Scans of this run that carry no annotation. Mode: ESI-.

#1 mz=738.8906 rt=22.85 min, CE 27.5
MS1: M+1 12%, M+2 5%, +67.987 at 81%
(91.9776 100)
(91.9714 47)
(91.9024 32)
(532.1104 30)
(92.0904 29)
(275.9846 29)
(243.0002 28)
(74.9095 27)
(108.0451 27)
(60.9959 26)
(53.0304 21)

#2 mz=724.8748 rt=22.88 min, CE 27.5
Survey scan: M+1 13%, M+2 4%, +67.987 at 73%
(91.9761 100)
(112.9872 48)
(248.9611 41)
(71.0206 20)

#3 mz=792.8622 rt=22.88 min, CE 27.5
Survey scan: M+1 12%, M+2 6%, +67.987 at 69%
(91.9729 100)
(248.9605 75)
(452.3475 34)
(482.4382 32)
(524.0898 31)

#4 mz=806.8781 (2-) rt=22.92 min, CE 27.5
(248.9611 100)
(198.2679 61)
(284.7665 60)
(173.7685 42)
(126.2934 40)
(151.2756 37)
(112.9866 36)

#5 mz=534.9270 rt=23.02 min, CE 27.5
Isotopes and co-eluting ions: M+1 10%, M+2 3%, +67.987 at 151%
(91.9749 100)
(112.9872 55)
(140.0424 42)
(216.1637 38)
(92.0101 34)
(142.0883 34)
(82.0189 33)
(78.0815 31)
(50.0210 28)
(59.9504 28)

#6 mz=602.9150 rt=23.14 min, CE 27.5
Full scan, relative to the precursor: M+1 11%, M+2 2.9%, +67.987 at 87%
(91.9742 100)
(112.9872 83)
(344.2101 38)
(470.0569 36)
(568.3613 34)
(211.9840 32)
(393.2946 32)
(165.2067 31)

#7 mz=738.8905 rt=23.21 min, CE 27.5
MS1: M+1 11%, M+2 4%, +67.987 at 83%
(91.9737 100)
(112.9872 46)
(214.1408 32)
(305.3324 30)
(202.8171 30)
(172.8895 29)
(695.1107 29)
(300.9716 28)
(208.0119 28)
(177.8991 27)
(76.0493 25)

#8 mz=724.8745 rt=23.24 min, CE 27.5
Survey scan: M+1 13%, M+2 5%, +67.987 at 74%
(91.9774 100)
(112.9870 56)
(248.9608 52)
(601.2638 36)
(62.0665 33)
(245.8026 30)
(180.9744 30)
(211.2601 28)
(233.0730 28)

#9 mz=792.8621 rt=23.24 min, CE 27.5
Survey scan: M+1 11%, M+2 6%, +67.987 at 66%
(248.9607 100)
(112.9871 100)
(91.9722 79)
(91.9782 68)

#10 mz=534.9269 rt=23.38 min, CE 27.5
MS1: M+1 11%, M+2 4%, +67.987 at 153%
(91.9754 100)
(112.9877 59)
(185.4319 40)
(254.0996 37)
(74.5945 33)
(59.4923 30)
(54.6456 28)
(51.7797 27)
(57.4532 27)
(53.6253 26)

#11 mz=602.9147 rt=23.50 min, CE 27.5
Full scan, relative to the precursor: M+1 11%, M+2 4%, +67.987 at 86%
(91.9753 100)
(112.9874 79)
(182.1284 35)
(233.0906 34)
(445.1778 34)
(583.4042 33)
(162.1739 33)
(304.8369 31)
(121.9118 30)
(78.9353 28)
(82.0428 26)
(56.9967 25)

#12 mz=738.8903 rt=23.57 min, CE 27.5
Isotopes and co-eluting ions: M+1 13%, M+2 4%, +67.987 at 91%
(91.9773 100)
(248.9604 37)
(677.6300 36)
(112.9870 33)
(309.3232 29)
(269.2117 26)
(56.9601 23)

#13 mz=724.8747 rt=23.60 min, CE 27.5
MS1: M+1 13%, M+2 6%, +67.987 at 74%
(91.9730 100)
(112.9868 81)
(248.9605 47)
(82.4203 33)
(105.4166 32)
(76.2699 27)

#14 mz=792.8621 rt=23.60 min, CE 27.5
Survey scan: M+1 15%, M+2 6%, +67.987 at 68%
(91.9769 100)
(112.9869 92)
(248.9608 75)
(94.0839 31)
(106.8489 29)
(508.8284 28)
(180.9740 28)
(406.6782 28)
(327.1294 27)
(316.9487 27)
(210.2664 25)
(65.9816 22)

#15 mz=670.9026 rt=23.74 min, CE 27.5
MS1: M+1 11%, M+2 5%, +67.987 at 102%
(91.9738 100)
(112.9867 51)
(365.0479 36)
(513.4097 36)
(128.0893 32)
(79.9395 31)
(77.9908 31)

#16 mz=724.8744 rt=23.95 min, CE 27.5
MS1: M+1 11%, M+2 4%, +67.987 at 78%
(91.9727 100)
(112.9875 92)
(91.9789 78)
(248.9617 70)
(146.1387 38)
(108.9023 37)
(155.8360 37)
(54.0820 27)

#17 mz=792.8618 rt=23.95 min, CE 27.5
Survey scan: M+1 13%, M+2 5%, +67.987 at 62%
(248.9609 100)
(112.9873 97)
(91.9779 95)
(316.9500 36)
(246.0801 34)
(588.3984 34)
(236.1427 34)
(174.0213 33)
(246.1063 32)

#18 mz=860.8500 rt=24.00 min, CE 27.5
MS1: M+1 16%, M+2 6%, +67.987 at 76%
(248.9606 100)
(91.9746 90)
(112.9874 31)
(81.0440 20)
(87.9898 19)

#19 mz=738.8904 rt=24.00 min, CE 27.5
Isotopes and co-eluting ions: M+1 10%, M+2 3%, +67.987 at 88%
(91.9744 100)
(112.9877 28)
(184.0426 26)
(469.9631 25)
(153.9546 24)
(159.0502 22)

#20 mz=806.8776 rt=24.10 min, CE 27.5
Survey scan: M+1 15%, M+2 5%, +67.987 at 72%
(91.9779 100)
(550.4955 47)
(90.9811 42)
(416.8748 40)
(96.0793 40)
(309.3488 39)
(180.9752 39)
(320.3849 36)
(107.8621 35)
(112.9871 34)
(160.1674 34)
(69.9847 30)

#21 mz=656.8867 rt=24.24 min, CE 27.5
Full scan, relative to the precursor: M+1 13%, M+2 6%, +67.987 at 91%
(91.9755 100)
(112.9872 99)
(248.9619 40)
(500.9323 34)
(504.4357 30)
(124.1519 28)
(110.0201 24)
(123.0148 23)
(70.0231 22)

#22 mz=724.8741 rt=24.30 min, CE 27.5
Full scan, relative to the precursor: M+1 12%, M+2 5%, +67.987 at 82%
(91.9754 100)
(248.9610 45)
(112.9871 30)
(545.7075 24)
(588.4344 22)

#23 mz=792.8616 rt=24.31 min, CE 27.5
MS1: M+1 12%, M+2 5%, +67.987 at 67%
(91.9737 100)
(248.9602 79)
(112.9872 65)
(156.9715 35)
(179.9221 31)
(327.3223 30)

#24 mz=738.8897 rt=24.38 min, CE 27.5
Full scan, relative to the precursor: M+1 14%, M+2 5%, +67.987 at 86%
(91.9766 100)
(112.9873 46)
(671.2058 33)
(302.9673 30)
(265.8836 29)
(317.6938 28)
(457.9991 28)
(190.0312 28)
(148.1813 25)

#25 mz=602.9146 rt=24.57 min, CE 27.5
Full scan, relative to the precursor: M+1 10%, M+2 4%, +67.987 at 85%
(112.9872 100)
(91.9737 93)
(91.9786 62)
(235.1021 57)
(252.8764 55)
(263.9971 52)
(62.0096 41)

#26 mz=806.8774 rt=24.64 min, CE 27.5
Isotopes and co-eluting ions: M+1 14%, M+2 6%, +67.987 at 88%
(91.9743 100)
(112.9871 44)
(248.9595 31)
(624.5862 26)
(105.9647 25)
(677.8160 25)
(125.0544 24)
(645.3759 24)
(74.0733 23)
(698.2346 22)
(136.9172 21)
(95.9698 20)

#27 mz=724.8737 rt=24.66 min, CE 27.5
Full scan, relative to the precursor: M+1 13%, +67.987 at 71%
(91.9781 100)
(91.9719 56)
(112.9874 53)
(180.9748 48)
(248.9595 45)
(455.7298 40)
(334.8122 32)
(108.9706 30)

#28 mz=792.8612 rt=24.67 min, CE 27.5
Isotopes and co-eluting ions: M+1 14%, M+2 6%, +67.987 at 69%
(91.9758 100)
(248.9605 61)
(112.9868 43)
(622.7463 26)
(599.5872 26)
(66.9820 20)

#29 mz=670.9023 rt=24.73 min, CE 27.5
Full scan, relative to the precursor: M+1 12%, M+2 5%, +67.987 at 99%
(91.9763 100)
(96.8952 30)
(112.9866 29)
(657.5984 28)
(402.4712 28)
(140.0720 26)
(253.1401 26)
(109.0803 25)
(147.1095 25)
(138.9543 24)
(72.9551 24)
(270.2122 24)
(139.0446 21)

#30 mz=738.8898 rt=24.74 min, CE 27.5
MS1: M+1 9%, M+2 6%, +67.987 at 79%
(91.9732 100)
(556.9389 46)
(248.9623 46)
(386.0213 43)

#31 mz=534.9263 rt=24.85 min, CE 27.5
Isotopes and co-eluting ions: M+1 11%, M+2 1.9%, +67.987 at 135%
(91.9739 100)
(303.2476 52)
(138.7075 52)
(260.2662 51)
(73.1157 48)
(179.4074 47)
(219.5814 46)
(65.3536 44)
(54.5541 44)
(59.6061 44)

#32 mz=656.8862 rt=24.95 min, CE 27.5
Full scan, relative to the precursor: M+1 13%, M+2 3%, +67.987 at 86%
(112.9872 100)
(91.9782 49)
(91.9723 45)
(248.9622 39)
(479.1530 30)
(499.2508 30)
(159.1007 29)
(82.9982 28)
(405.1560 26)
(271.3240 25)
(81.0062 24)
(249.0643 24)
(209.9725 23)
(154.9299 23)

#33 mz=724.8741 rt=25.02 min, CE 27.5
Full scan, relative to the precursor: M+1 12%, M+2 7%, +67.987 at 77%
(91.9723 100)
(91.9782 97)
(712.1893 58)
(454.5398 51)
(660.2548 51)
(551.3884 50)
(384.7090 47)

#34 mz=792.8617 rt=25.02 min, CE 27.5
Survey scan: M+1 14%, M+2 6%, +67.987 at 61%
(248.9598 100)
(91.9787 90)
(91.9725 89)
(112.9867 55)
(180.9739 51)
(381.6836 44)
(130.1158 41)
(258.8175 41)
(231.1674 41)
(248.1946 37)
(273.8858 37)
(101.8704 31)

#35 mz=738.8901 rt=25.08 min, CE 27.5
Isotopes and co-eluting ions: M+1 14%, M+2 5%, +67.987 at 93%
(91.9763 100)
(112.9867 38)
(705.9288 30)
(91.9711 26)

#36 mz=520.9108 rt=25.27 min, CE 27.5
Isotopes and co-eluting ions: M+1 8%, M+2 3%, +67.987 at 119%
(112.9871 100)
(91.9736 41)
(254.8557 24)
(91.9784 21)
(332.0509 19)
(80.9195 18)
(122.8380 17)

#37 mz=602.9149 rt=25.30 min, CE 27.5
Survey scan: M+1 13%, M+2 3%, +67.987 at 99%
(112.9871 100)
(91.9759 79)
(477.1378 48)
(267.2995 46)
(134.9324 44)
(565.6091 44)
(451.9786 43)
(130.0849 43)
(56.9965 41)
(65.0487 33)

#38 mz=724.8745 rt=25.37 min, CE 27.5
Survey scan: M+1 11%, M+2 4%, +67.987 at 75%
(91.9743 100)
(112.9871 51)
(248.9603 38)
(340.2523 25)
(129.0044 24)

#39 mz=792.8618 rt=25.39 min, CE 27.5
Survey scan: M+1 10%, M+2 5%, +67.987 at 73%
(91.9760 100)
(248.9599 59)
(112.9871 50)
(314.9814 25)
(530.5427 23)
(127.0861 22)
(110.0080 22)

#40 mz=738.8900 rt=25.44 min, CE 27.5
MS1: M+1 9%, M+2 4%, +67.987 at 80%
(91.9727 100)
(391.8892 44)
(467.4117 41)
(122.1516 40)
(338.7420 39)
(126.1318 37)
(112.9869 36)
(53.0139 31)

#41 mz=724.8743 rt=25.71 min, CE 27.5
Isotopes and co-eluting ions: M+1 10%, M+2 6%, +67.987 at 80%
(91.9728 100)
(91.9783 90)
(248.9607 90)
(112.9873 86)
(416.9409 62)
(663.3234 59)
(175.1198 56)
(315.1275 55)
(535.3165 54)
(103.9823 53)
(236.8102 50)
(168.0460 45)

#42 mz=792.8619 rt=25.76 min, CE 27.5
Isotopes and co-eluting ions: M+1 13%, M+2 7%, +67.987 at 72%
(248.9609 100)
(91.9730 89)
(112.9873 86)
(767.4737 30)
(472.7954 28)
(217.1644 27)
(338.6676 26)
(93.0993 25)
(65.8992 24)

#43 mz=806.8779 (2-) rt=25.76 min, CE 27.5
(248.9604 100)
(1410.0681 64)
(1257.3292 61)
(547.4388 54)
(718.6235 52)
(498.5273 50)
(544.9477 49)
(316.9514 48)
(369.7572 44)
(313.6933 43)
(112.9867 38)
(249.5277 37)
(175.8133 34)
(115.7721 27)

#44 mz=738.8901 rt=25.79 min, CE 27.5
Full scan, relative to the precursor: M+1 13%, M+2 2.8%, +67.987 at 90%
(91.9758 100)
(174.5958 28)
(181.5727 27)
(345.4343 25)
(395.1656 25)
(63.1087 23)
(88.3637 22)
(150.3150 22)
(75.6163 21)
(60.1858 21)
(52.2623 19)
(61.9457 19)

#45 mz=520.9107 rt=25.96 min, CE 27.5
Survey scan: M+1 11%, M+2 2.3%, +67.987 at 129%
(112.9869 100)
(91.9764 48)
(459.3524 24)
(195.1197 24)
(500.9941 22)
(388.4286 20)
(162.8715 19)

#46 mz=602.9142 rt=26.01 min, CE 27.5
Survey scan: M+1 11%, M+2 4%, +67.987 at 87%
(91.9724 100)
(91.9783 96)
(112.9873 79)
(252.1062 60)
(265.2892 49)
(195.0994 48)
(74.0201 44)

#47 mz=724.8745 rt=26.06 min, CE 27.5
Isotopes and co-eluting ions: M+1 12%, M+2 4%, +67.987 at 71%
(112.9872 100)
(91.9777 92)
(180.9744 70)
(416.3978 60)
(121.0129 59)
(71.0925 54)

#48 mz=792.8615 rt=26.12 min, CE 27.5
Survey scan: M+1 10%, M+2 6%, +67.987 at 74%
(112.9869 100)
(91.9782 99)
(91.9722 77)
(248.9623 51)
(603.6309 45)
(79.9158 45)
(736.4309 44)
(225.9640 36)
(209.1572 35)

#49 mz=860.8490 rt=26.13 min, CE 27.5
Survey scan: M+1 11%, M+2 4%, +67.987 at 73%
(91.9752 100)
(248.9612 76)
(112.9871 59)
(820.3367 33)
(441.4756 24)
(83.9983 22)
(170.0960 21)
(602.3956 21)
(60.9380 19)

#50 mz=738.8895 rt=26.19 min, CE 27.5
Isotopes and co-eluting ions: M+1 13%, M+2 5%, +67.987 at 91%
(91.9728 100)
(91.9777 84)
(248.9608 62)
(487.8915 47)
(176.1064 45)
(366.0952 44)
(201.1612 43)
(77.0573 40)

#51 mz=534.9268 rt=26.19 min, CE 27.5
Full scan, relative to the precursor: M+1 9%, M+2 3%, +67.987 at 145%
(91.9731 100)
(112.9874 87)
(91.9781 52)
(156.0351 49)
(139.9905 43)
(67.0456 42)
(71.1024 37)

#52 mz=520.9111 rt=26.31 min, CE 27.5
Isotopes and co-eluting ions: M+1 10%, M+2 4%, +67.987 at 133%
(112.9872 100)
(91.9734 51)
(91.9784 37)
(417.1024 30)
(160.9997 29)
(153.9816 28)

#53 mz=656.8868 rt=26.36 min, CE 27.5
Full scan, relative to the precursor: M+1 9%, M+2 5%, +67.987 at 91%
(112.9869 100)
(91.9737 66)
(91.9786 54)
(337.0788 44)
(180.9739 40)
(114.9052 33)
(118.9270 30)
(63.0112 28)

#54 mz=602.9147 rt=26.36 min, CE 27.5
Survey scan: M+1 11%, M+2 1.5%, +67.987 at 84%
(91.9770 100)
(112.9870 43)
(202.1578 37)
(534.5771 36)
(98.0007 34)
(117.0421 31)

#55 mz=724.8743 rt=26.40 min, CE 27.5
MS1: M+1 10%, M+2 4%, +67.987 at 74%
(91.9735 100)
(112.9874 54)
(248.9598 48)
(691.0702 44)
(508.7517 36)
(178.8246 36)
(294.8744 35)
(275.0875 34)
(79.0709 33)
(113.9438 31)
(63.0589 26)
(61.9218 25)

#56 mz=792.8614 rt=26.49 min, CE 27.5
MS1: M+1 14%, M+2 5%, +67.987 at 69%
(112.9872 100)
(91.9781 88)
(248.9617 55)
(91.9720 51)
(180.9742 45)
(313.8083 36)
(521.0107 36)
(396.3539 36)
(211.7676 36)
(185.8474 36)
(110.8750 33)
(262.0201 33)
(149.1720 32)
(64.0055 30)

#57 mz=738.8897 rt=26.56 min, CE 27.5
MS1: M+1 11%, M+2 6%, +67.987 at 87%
(91.9734 100)
(604.6290 96)
(152.1022 91)
(549.0349 85)
(91.9779 83)
(248.2683 78)
(350.8884 73)
(194.9139 68)
(125.9683 67)
(59.0233 59)

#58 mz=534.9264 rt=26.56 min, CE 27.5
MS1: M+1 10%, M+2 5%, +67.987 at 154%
(91.9763 100)
(112.9873 54)
(159.6756 44)
(100.3975 38)
(114.4953 37)
(94.1028 35)
(98.7288 33)
(90.4822 33)

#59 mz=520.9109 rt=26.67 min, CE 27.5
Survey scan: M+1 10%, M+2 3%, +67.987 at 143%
(112.9872 100)
(91.9761 52)
(194.8910 22)
(444.3678 21)
(193.0105 20)
(353.1425 19)
(488.9985 19)
(229.2368 18)
(117.1167 17)

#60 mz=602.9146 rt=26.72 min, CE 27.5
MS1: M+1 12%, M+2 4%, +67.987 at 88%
(91.9786 100)
(91.9736 96)
(112.9878 69)
(484.2122 69)
(174.1666 63)
(216.0851 61)
(146.1665 59)
(177.0894 55)

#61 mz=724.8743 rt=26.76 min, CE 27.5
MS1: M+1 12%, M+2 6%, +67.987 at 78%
(248.9605 100)
(112.9876 92)
(91.9724 87)
(91.9784 65)
(590.5458 50)
(518.2084 47)
(167.8291 44)
(473.0610 43)
(148.1278 39)
(427.7637 38)
(301.7011 38)
(72.9819 33)

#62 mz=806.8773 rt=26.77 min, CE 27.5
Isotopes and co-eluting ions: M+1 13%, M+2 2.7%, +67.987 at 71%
(91.9734 100)
(248.9616 37)
(114.0755 34)
(344.9297 31)
(376.6559 31)

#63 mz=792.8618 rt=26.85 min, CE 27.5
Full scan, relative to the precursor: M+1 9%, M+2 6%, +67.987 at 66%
(91.9753 100)
(112.9871 60)
(248.9621 46)
(245.1846 30)
(96.1269 21)

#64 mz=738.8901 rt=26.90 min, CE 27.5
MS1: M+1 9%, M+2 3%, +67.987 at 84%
(91.9737 100)
(91.9793 50)
(200.0311 30)
(387.3125 30)
(576.6182 30)
(214.8845 25)
(173.9298 25)
(90.9221 23)

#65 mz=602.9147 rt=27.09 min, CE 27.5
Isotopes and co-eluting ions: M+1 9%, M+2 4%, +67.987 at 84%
(91.9782 100)
(91.9721 98)
(112.9870 76)
(175.1524 54)
(368.1767 50)
(95.0950 46)
(175.7957 45)

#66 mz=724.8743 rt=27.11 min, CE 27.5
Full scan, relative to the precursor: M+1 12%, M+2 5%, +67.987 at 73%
(91.9749 100)
(112.9873 45)
(691.6726 28)
(109.8792 26)
(65.0460 21)
(86.1087 21)

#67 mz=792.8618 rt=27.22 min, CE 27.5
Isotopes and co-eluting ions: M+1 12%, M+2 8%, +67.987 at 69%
(91.9742 100)
(112.9871 64)
(248.9605 62)
(316.9502 38)
(362.7505 31)
(455.8494 26)
(116.0609 25)
(99.9483 24)
(59.0103 22)

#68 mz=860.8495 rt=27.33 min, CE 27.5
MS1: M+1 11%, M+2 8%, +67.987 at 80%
(91.9747 100)
(112.9872 88)
(248.9605 80)
(324.3294 26)
(768.0661 25)
(180.9745 24)
(221.0836 24)
(101.8908 22)
(89.0353 20)

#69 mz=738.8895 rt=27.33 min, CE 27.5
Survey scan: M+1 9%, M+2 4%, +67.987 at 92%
(91.9740 100)
(112.9865 51)
(716.9370 37)
(458.1612 34)
(725.9139 32)
(306.7754 30)

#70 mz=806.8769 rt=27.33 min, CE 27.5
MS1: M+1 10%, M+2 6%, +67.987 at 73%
(91.9773 100)
(112.9874 57)
(323.2761 29)
(65.9572 23)

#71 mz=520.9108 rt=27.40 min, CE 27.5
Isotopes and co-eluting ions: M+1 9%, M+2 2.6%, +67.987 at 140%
(112.9872 100)
(91.9751 70)
(229.7293 30)
(80.1455 27)
(79.5979 26)
(87.3171 25)
(69.3499 22)
(81.3563 21)
(76.0114 21)
(61.2784 20)

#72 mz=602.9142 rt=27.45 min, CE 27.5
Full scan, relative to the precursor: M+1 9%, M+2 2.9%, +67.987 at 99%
(91.9749 100)
(112.9875 38)
(242.0744 32)
(228.0959 29)
(58.0597 23)

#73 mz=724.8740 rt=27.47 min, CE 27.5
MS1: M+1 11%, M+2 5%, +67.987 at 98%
(112.9871 100)
(91.9780 85)
(248.9593 77)
(517.5054 44)
(633.5192 44)
(121.0540 34)

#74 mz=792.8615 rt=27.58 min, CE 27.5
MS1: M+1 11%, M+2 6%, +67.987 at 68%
(91.9730 100)
(112.9873 89)
(248.9613 61)
(317.3609 36)
(290.9267 35)
(668.4273 35)
(146.1778 30)

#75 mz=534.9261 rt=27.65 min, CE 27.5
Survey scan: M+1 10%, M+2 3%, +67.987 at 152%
(91.9742 100)
(112.9871 46)
(62.7509 42)
(308.8018 40)
(273.3832 34)
(59.4637 33)

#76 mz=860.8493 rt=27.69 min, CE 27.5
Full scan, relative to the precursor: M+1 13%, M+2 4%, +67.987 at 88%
(91.9771 100)
(248.9612 85)
(112.9874 75)
(268.1607 35)
(239.1025 34)
(209.0813 31)
(151.0451 28)
(459.4912 27)

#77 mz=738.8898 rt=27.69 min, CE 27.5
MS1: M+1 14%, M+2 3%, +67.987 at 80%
(91.9746 100)
(533.3804 35)
(489.1700 32)
(112.9870 29)

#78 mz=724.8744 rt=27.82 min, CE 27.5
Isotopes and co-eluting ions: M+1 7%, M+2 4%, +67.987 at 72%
(91.9736 100)
(112.9872 65)
(248.9612 52)
(514.5739 42)
(184.1483 40)
(207.7813 37)
(103.0457 29)

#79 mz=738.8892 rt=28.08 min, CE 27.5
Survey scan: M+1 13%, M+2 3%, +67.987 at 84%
(91.9774 100)
(91.9714 54)
(112.9873 50)
(137.9303 39)
(224.8251 35)

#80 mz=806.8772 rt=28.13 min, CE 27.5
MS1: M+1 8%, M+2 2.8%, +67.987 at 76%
(91.9739 100)
(248.9592 34)
(112.9867 27)
(233.2910 26)
(77.9891 24)
(86.9938 23)
(68.0554 20)

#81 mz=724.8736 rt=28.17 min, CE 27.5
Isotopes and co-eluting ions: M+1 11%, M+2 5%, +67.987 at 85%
(91.9742 100)
(112.9869 54)
(402.4763 35)
(394.9644 28)
(253.0575 27)
(190.2148 26)
(389.8260 26)
(82.8977 25)
(107.8540 24)

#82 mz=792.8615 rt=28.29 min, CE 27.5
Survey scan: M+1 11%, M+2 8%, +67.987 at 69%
(91.9780 100)
(248.9613 98)
(112.9873 77)
(91.9721 65)
(316.9470 38)
(424.7161 37)
(236.2821 36)
(86.9719 35)
(372.0326 33)
(67.0690 28)

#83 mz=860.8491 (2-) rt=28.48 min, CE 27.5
(248.9607 100)
(316.9491 54)
(788.6620 19)
(1102.5625 18)
(863.3168 16)
(417.8464 15)
(490.8404 15)
(456.5532 14)
(442.2075 14)
(187.9118 11)
(133.6187 9)
(123.0199 9)
(123.2403 8)

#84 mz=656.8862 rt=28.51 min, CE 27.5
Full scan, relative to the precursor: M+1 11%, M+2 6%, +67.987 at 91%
(112.9872 100)
(91.9728 75)
(91.9783 65)
(80.9232 41)
(444.3948 36)
(95.8601 33)
(332.3837 33)
(77.9719 29)

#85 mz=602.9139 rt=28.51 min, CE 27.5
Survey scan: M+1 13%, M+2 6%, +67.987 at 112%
(91.9767 100)
(112.9871 73)
(591.9863 65)
(178.8566 62)
(283.7880 60)
(212.8077 59)
(291.1793 58)
(115.0515 57)
(278.0147 57)
(255.0916 57)
(312.9461 54)
(65.9942 53)
(65.0293 52)
(94.9999 46)

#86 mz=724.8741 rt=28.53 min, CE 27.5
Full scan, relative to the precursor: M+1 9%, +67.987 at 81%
(91.9780 100)
(91.9722 100)
(112.9871 97)
(248.9600 90)
(271.2113 58)

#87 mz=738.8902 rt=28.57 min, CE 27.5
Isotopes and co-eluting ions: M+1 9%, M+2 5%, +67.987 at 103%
(91.9771 100)
(91.9719 41)
(659.2075 35)
(227.2036 31)
(253.0404 29)
(140.0673 26)
(81.9800 26)

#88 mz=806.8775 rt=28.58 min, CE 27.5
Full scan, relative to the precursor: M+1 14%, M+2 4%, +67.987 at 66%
(91.9765 100)
(112.9871 44)
(284.6458 31)
(201.0012 27)
(148.5580 24)
(95.2103 23)
(165.2530 23)
(92.2221 22)
(67.8232 21)
(104.3893 21)
(97.1568 20)

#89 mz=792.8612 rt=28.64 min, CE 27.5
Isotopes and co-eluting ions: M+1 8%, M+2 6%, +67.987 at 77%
(248.9606 100)
(112.9871 78)
(91.9782 61)
(91.9723 51)
(222.0995 31)
(74.0065 25)
(123.0074 23)

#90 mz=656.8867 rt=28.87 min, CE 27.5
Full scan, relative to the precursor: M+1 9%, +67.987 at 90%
(112.9873 100)
(91.9751 91)
(167.0223 32)
(315.1781 27)
(276.0948 26)
(54.0108 23)

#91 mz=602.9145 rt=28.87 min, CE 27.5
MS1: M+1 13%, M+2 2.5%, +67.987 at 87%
(91.9735 100)
(112.9873 72)
(439.4659 53)
(88.0870 41)
(187.0701 39)

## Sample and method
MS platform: Thermo Q Exactive Orbitrap
Run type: pooled QC
Sample: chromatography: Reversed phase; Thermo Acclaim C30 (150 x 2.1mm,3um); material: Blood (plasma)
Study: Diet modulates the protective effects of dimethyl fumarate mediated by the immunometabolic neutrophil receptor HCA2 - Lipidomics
